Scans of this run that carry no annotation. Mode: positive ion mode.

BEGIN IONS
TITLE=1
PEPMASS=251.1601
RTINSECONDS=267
127.116 7
149.012 6
181.083 8
184.220 8
189.093 7
193.122 7
208.113 7
209.900 6
231.097 6
233.147 8
234.151 7
243.079 8
249.112 6
251.162 100
END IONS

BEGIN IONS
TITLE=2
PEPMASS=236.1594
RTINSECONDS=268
109.075 49
150.059 49
150.975 46
163.082 85
163.115 43
174.047 41
175.073 57
188.991 45
195.102 39
215.091 44
224.015 46
224.101 49
230.145 49
236.160 100
END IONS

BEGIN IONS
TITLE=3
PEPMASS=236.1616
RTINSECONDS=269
107.049 15
116.968 13
125.011 16
134.929 20
141.043 15
147.116 15
152.996 14
154.072 13
164.107 14
167.065 14
178.027 13
195.117 13
209.119 14
236.163 100
END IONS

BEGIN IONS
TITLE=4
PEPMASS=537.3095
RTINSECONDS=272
77.999 24
223.919 21
261.113 42
270.849 27
452.237 19
513.292 19
519.025 20
526.658 22
532.158 22
534.292 19
535.280 32
535.294 34
535.318 100
535.630 20
END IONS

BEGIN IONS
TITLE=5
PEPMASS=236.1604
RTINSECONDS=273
105.035 34
114.949 15
115.056 26
123.120 17
135.089 15
137.014 17
163.076 41
164.082 17
171.009 16
179.029 17
197.027 16
202.065 16
218.090 17
236.162 100
END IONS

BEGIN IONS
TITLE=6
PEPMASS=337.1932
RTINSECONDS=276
159.115 65
188.035 63
195.103 87
209.096 62
211.909 76
257.088 97
264.121 66
267.118 66
279.207 62
307.144 68
320.204 65
334.715 85
335.186 69
335.221 100
END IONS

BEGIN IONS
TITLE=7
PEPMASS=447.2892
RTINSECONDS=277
123.009 35
124.045 35
173.135 34
193.082 36
217.136 35
245.153 32
261.114 100
262.115 54
275.141 35
307.145 33
317.131 32
397.230 45
445.210 39
447.287 93
END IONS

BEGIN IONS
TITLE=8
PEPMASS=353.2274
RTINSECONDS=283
167.115 17
209.122 18
215.161 17
224.176 21
229.086 22
272.188 16
273.187 18
281.095 18
295.174 17
309.157 16
316.731 17
337.212 17
351.214 25
353.225 100
END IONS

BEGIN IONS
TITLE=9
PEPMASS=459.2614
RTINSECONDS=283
123.080 86
184.074 100
207.095 81
227.133 79
245.135 79
291.115 100
321.246 90
326.295 79
340.130 81
382.263 79
405.247 90
440.217 97
457.309 84
459.265 95
END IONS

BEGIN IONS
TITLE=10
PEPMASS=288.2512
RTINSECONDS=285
92.979 25
125.109 25
139.114 25
149.071 24
161.021 25
194.781 24
211.176 24
212.791 24
213.834 27
222.213 57
233.071 25
244.163 26
252.232 100
286.245 25
END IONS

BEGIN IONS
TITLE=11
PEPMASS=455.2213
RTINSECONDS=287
177.112 8
181.067 8
201.048 7
233.105 7
237.142 7
285.108 7
357.925 9
389.131 7
413.847 7
420.245 7
435.170 9
453.171 13
453.279 16
455.224 100
END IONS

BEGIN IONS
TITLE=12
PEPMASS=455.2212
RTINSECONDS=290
90.047 6
178.114 6
179.811 7
183.098 6
215.126 7
217.086 7
237.152 7
261.132 6
269.142 8
312.139 6
435.278 6
447.997 8
453.277 9
455.225 100
END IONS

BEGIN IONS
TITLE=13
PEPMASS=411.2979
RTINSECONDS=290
153.093 23
201.090 24
230.063 24
250.189 23
251.899 22
275.984 26
328.225 23
331.935 23
357.251 24
393.218 22
393.292 32
409.210 39
409.262 72
411.300 100
END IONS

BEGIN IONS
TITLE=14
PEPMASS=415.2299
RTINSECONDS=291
107.086 11
125.100 9
171.103 9
227.127 24
241.737 9
250.146 10
256.099 11
261.107 12
265.128 10
292.931 10
332.182 10
395.217 9
395.276 10
415.233 100
END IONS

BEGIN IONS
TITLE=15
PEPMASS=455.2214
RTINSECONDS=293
120.089 7
149.905 5
159.078 6
227.123 7
228.195 9
280.112 6
340.108 5
340.934 6
373.653 5
385.171 5
399.267 5
452.272 6
453.250 11
455.224 100
END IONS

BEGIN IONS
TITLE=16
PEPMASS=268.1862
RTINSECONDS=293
123.078 15
156.996 19
176.125 11
190.082 14
209.114 12
211.203 11
212.802 15
225.142 13
247.174 13
249.149 12
250.177 28
251.177 14
266.156 11
268.190 100
END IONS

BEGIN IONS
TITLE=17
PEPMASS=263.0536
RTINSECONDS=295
151.070 21
183.162 19
191.090 18
201.084 18
205.089 16
206.082 17
216.134 17
232.121 17
234.111 22
241.098 21
247.086 22
248.179 21
261.109 100
263.057 21
END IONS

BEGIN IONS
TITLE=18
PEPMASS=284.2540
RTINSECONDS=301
135.115 82
176.995 49
219.179 48
225.139 47
226.111 48
227.237 48
241.162 48
243.244 60
247.171 82
252.117 57
253.114 47
265.183 100
266.252 82
267.148 45
END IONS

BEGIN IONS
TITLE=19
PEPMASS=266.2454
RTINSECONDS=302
136.093 51
138.073 57
145.098 52
160.119 48
161.100 62
229.065 46
237.191 58
248.104 50
248.245 67
249.151 65
250.177 48
251.167 63
251.195 60
266.244 100
END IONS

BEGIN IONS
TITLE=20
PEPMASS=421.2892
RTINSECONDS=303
190.093 21
221.090 20
287.087 22
290.043 20
317.145 19
341.144 20
342.229 19
360.241 27
379.241 21
383.240 20
418.268 21
418.699 24
419.245 55
421.292 100
END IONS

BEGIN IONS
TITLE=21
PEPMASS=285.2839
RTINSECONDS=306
95.091 18
116.865 15
153.085 16
193.118 17
219.176 17
221.095 16
229.168 21
240.232 64
241.236 22
249.244 15
265.172 15
267.180 17
277.106 17
285.287 100
END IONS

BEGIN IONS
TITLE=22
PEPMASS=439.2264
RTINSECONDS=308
237.041 14
295.132 15
307.162 18
312.118 16
351.317 21
354.683 15
391.242 16
413.992 17
417.207 17
436.258 14
437.213 17
437.257 42
437.298 14
439.231 100
END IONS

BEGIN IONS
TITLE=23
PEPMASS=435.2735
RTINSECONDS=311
75.928 15
107.086 18
147.128 15
201.031 15
230.154 18
306.197 17
321.167 16
332.962 17
335.841 16
379.067 16
413.147 17
418.158 15
433.259 49
435.269 100
END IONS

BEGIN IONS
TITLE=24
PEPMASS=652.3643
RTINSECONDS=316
228.126 11
261.102 11
274.993 11
316.287 44
321.167 12
335.728 11
337.105 15
338.266 100
339.273 29
503.303 11
540.011 11
586.343 13
649.402 20
649.873 25
END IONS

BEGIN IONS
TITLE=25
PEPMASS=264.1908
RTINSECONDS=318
150.977 59
153.053 46
155.069 57
163.109 40
186.205 51
194.176 66
205.152 48
209.122 100
235.130 54
243.088 41
247.070 42
247.800 43
254.151 56
262.145 41
END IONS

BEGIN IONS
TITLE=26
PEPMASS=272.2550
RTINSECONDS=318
125.149 9
167.205 7
203.945 7
224.240 12
231.918 8
236.234 15
253.916 8
254.249 100
254.855 9
255.154 8
255.255 17
270.200 7
270.234 8
272.257 31
END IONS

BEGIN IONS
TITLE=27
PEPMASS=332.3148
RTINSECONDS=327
137.093 54
201.150 69
223.088 56
254.005 59
255.142 65
261.230 59
285.179 59
289.210 88
290.138 54
292.149 56
298.273 55
313.319 69
330.136 64
332.316 100
END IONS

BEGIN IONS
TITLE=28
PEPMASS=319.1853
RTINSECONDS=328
109.100 31
115.060 30
125.098 30
125.932 41
145.114 29
197.158 36
208.182 27
211.157 30
245.079 40
264.251 27
301.176 29
317.201 32
317.277 28
319.183 100
END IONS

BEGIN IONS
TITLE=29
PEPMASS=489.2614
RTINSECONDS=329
304.125 43
318.167 47
319.149 41
329.203 44
360.955 51
367.256 46
381.190 41
403.334 44
411.684 43
423.192 49
443.971 44
451.311 46
487.221 100
487.322 70
END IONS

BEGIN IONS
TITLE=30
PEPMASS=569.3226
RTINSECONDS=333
109.067 72
143.846 72
221.208 78
223.125 70
248.039 76
277.182 84
295.701 72
418.395 76
431.243 73
467.741 70
468.706 76
535.331 88
553.293 70
567.305 100
END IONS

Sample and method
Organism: Homo sapiens
Acquired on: maXis
Study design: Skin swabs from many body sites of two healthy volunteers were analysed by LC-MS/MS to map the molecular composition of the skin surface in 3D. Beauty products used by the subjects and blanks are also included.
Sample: material: skin swab; method: electrospray ionization (positive), C18 reverse phase, maXis Impact; extract: ethanol-water (1:1); clinical group: healthy
Project: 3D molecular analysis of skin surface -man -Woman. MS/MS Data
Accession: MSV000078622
